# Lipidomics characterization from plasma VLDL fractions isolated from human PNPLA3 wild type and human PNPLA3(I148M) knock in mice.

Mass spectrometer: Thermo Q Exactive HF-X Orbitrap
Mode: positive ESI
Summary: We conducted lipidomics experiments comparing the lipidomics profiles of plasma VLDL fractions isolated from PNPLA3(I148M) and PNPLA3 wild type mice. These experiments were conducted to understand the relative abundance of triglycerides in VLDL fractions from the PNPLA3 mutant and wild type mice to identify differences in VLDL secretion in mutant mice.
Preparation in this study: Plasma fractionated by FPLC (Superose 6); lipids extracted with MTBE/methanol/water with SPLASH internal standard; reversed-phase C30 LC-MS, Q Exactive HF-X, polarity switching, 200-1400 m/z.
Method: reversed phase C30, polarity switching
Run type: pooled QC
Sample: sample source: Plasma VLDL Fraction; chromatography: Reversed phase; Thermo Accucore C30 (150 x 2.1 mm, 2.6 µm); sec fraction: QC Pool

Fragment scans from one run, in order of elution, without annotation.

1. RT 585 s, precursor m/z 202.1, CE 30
strong (>30%): 50.1 53.7 53.7 55.0 60.4 65.7 66.4 68.1 68.2 71.0 75.4 80.8 92.8 112.5 126.1 137.7 157.8 170.7

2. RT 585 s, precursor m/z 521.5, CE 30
strong (>30%): 220.8
medium (5-30%): 55.6 57.8 62.9 62.9 65.3 65.4 74.1 95.3 117.1 123.9 143.6 247.8 259.7 301.5 302.0 362.0

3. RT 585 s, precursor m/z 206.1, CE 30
strong (>30%): 50.4 50.6 52.5 57.6 63.3 68.6 68.7 89.0 107.9 110.5 113.1 181.1 201.5

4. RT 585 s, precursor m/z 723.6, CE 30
strong (>30%): 62.8 65.3 65.3 65.5 68.0 119.5 136.2 150.6 224.7 224.8 224.8 244.7 286.3 328.3 365.8 370.0 375.0 446.6

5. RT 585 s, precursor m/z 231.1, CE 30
strong (>30%): 53.1 61.1 65.4 68.0 77.3 80.8 87.5 87.7 89.7 139.9 153.3 170.1 172.4 213.3 224.9
medium (5-30%): 77.3 102.2 169.6

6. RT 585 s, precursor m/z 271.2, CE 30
strong (>30%): 58.2 73.8 73.9 74.0 83.0 87.8 96.2 102.1 119.4 201.9 211.8 222.8 222.8

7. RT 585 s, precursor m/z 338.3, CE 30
strong (>30%): 222.8
medium (5-30%): 54.6 61.0 63.2 66.0 66.0 74.5 77.7 89.8 196.6 289.0

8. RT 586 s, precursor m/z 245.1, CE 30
strong (>30%): 53.2 63.3 68.1 68.3 70.9 71.9 77.2 82.4 83.9 84.6 90.6 100.4 114.3 119.3 121.5 150.6 151.4 225.4

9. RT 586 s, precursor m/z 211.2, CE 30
strong (>30%): 62.0 62.8 65.3 65.5 65.9 68.0 102.1 132.8 138.4 143.0 166.4 183.7 189.3

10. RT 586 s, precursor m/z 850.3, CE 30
strong (>30%): 60.5 80.6 85.4 89.3 103.3 113.9 114.1 119.7 157.8 195.6 210.9 224.9 225.0 243.9 285.2 307.0 471.3 522.3

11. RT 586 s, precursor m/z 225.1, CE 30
strong (>30%): 50.6 51.8 60.4 61.3 65.3 65.3 65.4 65.5 88.3 106.4 106.7 131.1 176.7 181.9 184.0 185.7 212.9

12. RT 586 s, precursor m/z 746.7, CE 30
strong (>30%): 58.6 110.3 123.7 139.9 141.8 222.4 271.5 301.5 406.2 558.7 596.7 636.0
medium (5-30%): 69.8 80.8 93.7 113.7 267.9 342.5
